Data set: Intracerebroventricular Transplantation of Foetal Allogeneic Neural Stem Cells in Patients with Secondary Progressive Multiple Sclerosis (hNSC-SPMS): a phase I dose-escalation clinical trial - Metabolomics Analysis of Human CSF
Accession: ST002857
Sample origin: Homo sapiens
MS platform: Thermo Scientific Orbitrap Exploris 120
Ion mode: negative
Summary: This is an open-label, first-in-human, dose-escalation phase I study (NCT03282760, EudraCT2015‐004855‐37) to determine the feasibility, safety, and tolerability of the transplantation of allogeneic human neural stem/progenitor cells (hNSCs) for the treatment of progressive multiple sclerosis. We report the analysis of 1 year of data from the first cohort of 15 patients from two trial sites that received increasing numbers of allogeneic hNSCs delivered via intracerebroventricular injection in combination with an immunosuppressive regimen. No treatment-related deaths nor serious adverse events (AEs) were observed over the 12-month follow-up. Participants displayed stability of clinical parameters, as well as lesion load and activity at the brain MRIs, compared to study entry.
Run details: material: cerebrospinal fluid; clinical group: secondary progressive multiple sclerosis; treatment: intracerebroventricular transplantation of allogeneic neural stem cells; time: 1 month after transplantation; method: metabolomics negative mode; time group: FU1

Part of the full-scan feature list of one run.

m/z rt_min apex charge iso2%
710.9687 0.69 2.1e5 - -
186.0384 0.69 1.8e5 - -
197.0317 0.69 1.2e6 - -
154.0622 0.69 1.1e6 - -
642.9811 0.69 7.5e5 - -
413.0530 0.69 5.0e5 - -
249.0469 0.69 4.7e5 - -
331.0500 0.69 4.1e5 - -
245.0020 0.69 3.1e5 - -
234.0473 0.69 2.9e5 - -
201.0349 0.70 9.8e5 - -
199.0588 0.70 9.0e5 - -
297.1192 0.70 7.1e5 - -
590.9886 0.70 2.3e5 - -
553.0121 0.70 2.0e5 - -
112.9857 0.70 1.4e6 - -
85.0295 0.70 1.3e6 - -
151.0262 0.70 1.2e6 - -
145.0142 0.70 1.1e6 - -
191.0197 0.70 9.7e5 - -
245.0641 0.70 8.0e5 - -
255.0123 0.70 7.8e5 - -
296.1352 0.70 7.8e5 - -
165.0769 0.70 7.4e5 - -
245.0779 0.70 7.2e5 - -
184.0591 0.70 6.1e5 - -
241.0121 0.70 5.1e5 - -
83.0139 0.70 4.6e5 - -
157.0871 0.70 4.5e5 - -
197.0675 0.70 3.7e5 - -
464.9592 0.70 3.2e5 - -
183.0274 0.70 3.1e5 - -
130.9442 0.70 3.0e5 - -
211.0218 0.70 2.8e5 - -
353.0726 0.71 7.3e5 - -
467.0112 0.71 7.1e5 - -
167.0438 0.71 4.5e5 - -
370.9924 0.71 4.5e5 - -
572.9754 0.71 3.6e5 - -
567.0273 0.71 2.9e5 - -
764.9764 0.71 2.5e5 - -
452.9956 0.71 2.2e5 - -
428.9768 0.71 2.2e5 - -
860.9952 0.71 1.9e5 - -
822.9814 0.71 1.6e5 - -
93.0014 0.71 1.2e5 - -
164.0717 0.71 1.1e6 - -
600.9710 0.71 7.6e5 - -
288.9894 0.71 4.6e5 - -
490.9726 0.71 4.3e5 - -
658.9758 0.71 3.0e5 - -
382.9561 0.71 2.7e5 - -
426.9353 0.71 2.0e5 - -
696.9890 0.72 1.2e6 1 -
518.9674 0.72 1.0e6 - -
221.0019 0.72 5.1e5 - -
246.0748 0.72 4.7e5 - -
682.9745 0.72 3.9e5 - -
451.9833 0.72 3.8e5 - -
369.9802 0.72 3.6e5 - -
546.4744 0.72 2.8e5 - -
304.9401 0.72 2.7e5 - -
525.0163 0.72 2.5e5 - -
549.0143 0.72 2.5e5 - -
114.0263 0.72 2.1e5 - -
626.9663 0.72 2.0e5 - -
504.9518 0.72 1.9e5 - -
912.9516 0.72 1.8e5 - -
630.9805 0.72 1.7e5 - -
635.9914 0.72 1.5e5 - -
548.9780 0.72 1.5e5 - -
234.9811 0.72 1.4e5 - -
560.9779 0.72 1.4e6 1 -
75.0088 0.72 1.3e6 - -
314.9687 0.72 1.2e6 - -
354.9611 0.72 7.3e5 - -
247.9846 0.72 5.1e5 - -
533.9863 0.72 4.5e5 - -
495.9464 0.72 4.5e5 - -
624.9317 0.72 4.0e5 1 -
577.0095 0.72 3.9e5 - -
316.9842 0.72 3.9e5 - -
772.9064 0.72 3.7e5 - -
546.9622 0.72 3.7e5 - -
788.9374 0.72 3.5e5 - -
544.9634 0.72 3.4e5 - -
124.0016 0.72 3.0e5 - -
608.9001 0.72 2.4e5 - -
443.0136 0.72 2.3e5 - -
338.9298 0.72 2.0e5 - -
287.9772 0.72 2.0e5 - -
885.9597 0.72 1.6e5 - -
576.9729 0.72 1.5e5 - -
722.4608 0.72 1.5e5 - -
232.9655 0.73 1.4e6 - -
436.9642 0.73 9.7e5 - -
584.9392 0.73 6.4e5 - -
580.9056 0.73 4.6e5 - -
758.9081 0.73 2.8e5 - -
740.9786 0.73 2.7e5 - -
